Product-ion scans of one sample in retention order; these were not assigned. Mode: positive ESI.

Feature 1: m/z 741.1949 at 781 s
strong (>30%): 149.0456 167.0569 299.0620 300.0646 429.0936
medium (5-30%): 91.0603 147.0673 184.0720 221.0857 225.0462 226.0463 239.0950 248.9931 266.0240 266.9977 281.0510 282.0520 285.0108 301.0608 326.9694 341.0264 344.9806 355.0696 356.0717 359.0318 360.0250 369.1163 415.0357 416.0376 430.0973 431.0869 434.2936 503.1067 504.1069 505.1068 528.2642

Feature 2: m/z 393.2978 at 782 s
strong (>30%): 393.2928
medium (5-30%): 115.9642 116.9699 123.0422 132.0114 133.9297 134.0949 136.9948 140.9878 147.0494 162.9092 171.0129 173.0082 175.0772 184.0746 190.9017 200.8559 203.9938 209.0780 221.1174 229.0347 230.8904 254.8318 261.1559 263.8933 264.2456 264.2716 301.8007 303.2418 312.7572 313.3026 331.0941 331.8366 354.3774 373.0729 391.2313

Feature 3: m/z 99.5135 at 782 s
strong (>30%): 88.0051 97.0107
medium (5-30%): 79.0000 79.9979 89.0055 98.0092
weak (<5%): 84.0005 87.0046 90.1100 92.9502 94.9466

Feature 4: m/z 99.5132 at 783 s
strong (>30%): 88.0050 97.0101 98.0070
medium (5-30%): 89.0033
weak (<5%): 77.9349 78.9996 79.9999 92.0663 93.0021 94.0198

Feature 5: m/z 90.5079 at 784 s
strong (>30%): 88.0058
medium (5-30%): 79.0002 89.0029
weak (<5%): 84.9961 88.0325

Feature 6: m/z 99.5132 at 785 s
strong (>30%): 88.0056 97.0108
medium (5-30%): 78.9998 89.0028 98.0078
weak (<5%): 79.9984 83.0861 83.9984 87.0038 88.0715 92.0021 92.9533 93.9994 97.0351

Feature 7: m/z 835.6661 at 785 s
strong (>30%): 184.0735 653.5923 835.6578
medium (5-30%): 127.0507 137.0565 140.0568 140.0723 146.9827 176.0125 183.0028 184.0341 184.0924 186.0699 210.9193 244.8422 260.0113 305.2370 311.0836 329.8678 336.8162 355.0533 372.7156 454.9192 463.2097 498.7241 563.9963 594.6109 620.3793 653.5330 654.3191 654.6260 658.6752 765.5608 776.5862 831.5103 833.5096

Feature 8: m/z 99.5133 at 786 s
strong (>30%): 88.0053 97.0104
medium (5-30%): 79.0006 89.0034 93.0023 98.0065
weak (<5%): 76.9363 79.9972 91.0713 96.0112 96.8847

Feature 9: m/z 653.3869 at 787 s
strong (>30%): 653.3896
medium (5-30%): 90.9776 109.1029 184.0734 190.9102 198.0189 223.0586 271.1185 358.8864 445.0529 480.6720 590.4932
weak (<5%): 80.9479 101.0723 143.9658 202.1708 210.0154 222.0627 227.0929 234.0110 300.0667 314.8094 315.1811 398.7285 400.9270 403.2183 418.0063 455.9093 473.6949 493.3073 542.8108 550.3472 570.1348 626.3417 629.5591 631.0651

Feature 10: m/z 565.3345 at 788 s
strong (>30%): 565.3329
medium (5-30%): 80.9498 116.0766 135.9238 160.9935 181.0199 181.0576 194.0076 201.0470 212.8960 213.0031 214.8176 257.1335 298.9897 302.7849 303.8303 310.3123 329.1446 340.0190 343.2506 358.7511 391.8054 430.7465 479.9395 483.3503 488.1287 502.9882 504.9610 506.3636 517.0589 519.7574 520.3331 523.9151 527.3865 540.0983 557.3580

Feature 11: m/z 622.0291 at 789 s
strong (>30%): 622.0293
medium (5-30%): 287.9459 540.0080
weak (<5%): 147.1217 167.0046 177.1180 229.9322 244.9836 245.9394 247.9297 249.9065 259.0085 259.0252 263.8859 274.9295 288.9257 289.9395 314.9502 333.9588 353.9583 363.8864 391.9824 411.7257 412.0728 413.9717 415.9723 455.9891 457.9798 473.3974 475.9948 477.9982 548.6011 558.0035 571.3358 619.4013 619.4700

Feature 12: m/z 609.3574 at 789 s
strong (>30%): 609.3640
medium (5-30%): 184.0742 410.7968 502.6130 506.3655 607.3279
weak (<5%): 103.0123 119.9529 122.0379 184.8832 184.9840 194.9309 198.0820 199.0508 205.0080 223.8646 250.9262 268.9971 272.8828 284.2518 288.1300 312.7843 348.7186 357.7689 365.7004 377.1369 414.9574 415.1316 452.9836 468.6921 479.2036 484.8252 493.1279 507.3635 569.2778 606.5471

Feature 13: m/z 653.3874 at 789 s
strong (>30%): 653.3834
medium (5-30%): 97.0996 113.9663 139.0781 170.0605 173.0135 174.8656 183.0974 184.0720 197.9426 209.0822 214.0851 223.0659 224.8936 232.0923 288.0013 296.8808 307.1523 320.8785 347.7467 351.8068 364.2983 403.1930 467.7060 476.6859 504.3592 508.0752 520.0720 534.6239 541.8658 572.7684 573.1130 587.1729 607.9165 646.2922 650.3053

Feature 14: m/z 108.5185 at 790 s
strong (>30%): 88.0060 97.0106 98.0151 106.0172
medium (5-30%): 86.0111 88.1021 89.0014 94.0160 96.0103 98.9512 98.9633 107.0185

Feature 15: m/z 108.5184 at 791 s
strong (>30%): 88.0058 97.0095 98.0140 106.0148
medium (5-30%): 79.0011 79.9397 81.0596 87.0038 92.9028 93.0002 94.0167 96.0114 100.0135

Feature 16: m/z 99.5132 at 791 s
strong (>30%): 88.0055 97.0105 98.0082
medium (5-30%): 79.0004 89.0035
weak (<5%): 78.0022 84.9438 87.0052 97.1105

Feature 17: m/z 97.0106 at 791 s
strong (>30%): 88.0053 97.0102
medium (5-30%): 78.9997 93.0132

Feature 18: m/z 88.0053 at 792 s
strong (>30%): 78.9988

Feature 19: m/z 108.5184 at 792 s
strong (>30%): 88.0048 98.0147
medium (5-30%): 77.0017 78.9997 96.9755 97.0105 97.9512 98.9438 106.0162
weak (<5%): 80.9398 81.0963 84.9933 88.0874 90.9384 100.0140

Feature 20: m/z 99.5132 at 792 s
strong (>30%): 88.0053 97.0107 98.0078
medium (5-30%): 78.9994 89.0043
weak (<5%): 79.9985 83.9962 84.9467 90.0031 95.9771 96.0066

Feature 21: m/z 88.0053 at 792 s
strong (>30%): 85.0086 88.0048
medium (5-30%): 79.0032 84.0043

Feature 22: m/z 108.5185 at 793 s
strong (>30%): 97.0100 98.0151
medium (5-30%): 80.9411 87.0078 88.0050 89.0087 95.0115 98.9520 102.0162 105.0161 106.0145
weak (<5%): 81.0688 83.9311 99.9639 100.0115

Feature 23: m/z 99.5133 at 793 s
strong (>30%): 88.0051 97.0104 98.0081
medium (5-30%): 78.9997 89.0030
weak (<5%): 76.9416 79.9978 84.0006 87.0077 88.0944 93.0037

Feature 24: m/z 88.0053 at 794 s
strong (>30%): 79.0005 88.0059

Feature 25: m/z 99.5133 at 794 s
strong (>30%): 88.0056 97.0106 98.0082
medium (5-30%): 78.9998 89.0020
weak (<5%): 79.9976 83.9967 88.0282 92.9995 94.0029 97.1026

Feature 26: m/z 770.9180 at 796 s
strong (>30%): 144.0681 186.0782 204.0876 264.2675
medium (5-30%): 96.0455 96.0956 114.0530 165.0171 184.0745 200.9641 229.9659 234.0235 236.9904 252.2664 254.9919 279.0029 279.8212 341.0137 382.0422 384.0195 499.8069 572.5688 587.6473 600.7256 606.7850 609.3725 610.8722 616.3619 617.8649 630.6125 631.6200 649.5974 692.1248 700.2977 735.3405 747.3778

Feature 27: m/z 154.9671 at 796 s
strong (>30%): 83.9315 113.9421 149.9615
medium (5-30%): 84.9385 85.9433 96.8962 97.0586 101.9471 102.9396 103.9481 109.9606 111.9188 115.9627 117.9530 118.9428 119.0075 119.9670 126.9373 127.9570 129.9473 131.9552 132.9464 135.9244 135.9737 137.0973 137.9736 140.9513 143.9765 144.9765 145.9780 148.9653 152.9645

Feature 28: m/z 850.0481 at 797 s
strong (>30%): 808.0052
medium (5-30%): 86.0949 170.9274 184.0768 186.0905 204.0860 228.9271 241.9562 245.9356 248.9211 250.2498 264.9366 283.1147 288.0046 298.9427 335.9537 353.8431 361.9362 464.7069 477.3440 480.8626 518.3234 574.0225 580.7157 633.2701 675.9704 709.0691 713.7404 737.0649 737.7105 796.3682 808.9976 809.9850 829.9033 846.3380 850.0515

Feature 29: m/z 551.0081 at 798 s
strong (>30%): 527.9941 537.0024 537.5066 537.9973
medium (5-30%): 95.0108 114.9635 115.9642 117.9619 126.0591 135.9256 148.0288 170.8731 199.0424 229.9237 245.0257 247.9917 282.8304 295.9408 353.0224 366.0518 425.9811 467.2469 480.9951 481.4839 485.9777 494.4309 504.3600 526.4991 526.5332 526.9747 527.0089 528.4850 528.9943 530.1586 538.0416 540.4957

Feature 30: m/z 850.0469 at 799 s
strong (>30%): 807.9978
medium (5-30%): 95.0900 164.9557 175.9819 180.0220 184.0736 186.0791 217.1107 218.9861 245.9347 246.9140 248.9306 250.2504 254.9813 277.7932 312.2974 320.8253 332.9990 357.9505 371.1634 435.1231 499.9962 560.5746 580.5913 593.0420 665.5186 675.9844 709.8521 713.1113 722.1557 752.5721 804.3964 809.0142 810.0063 810.3276 850.0540

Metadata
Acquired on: maXis 4G
Sample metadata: run type: blank
Title: Nobel twin study blood plasma
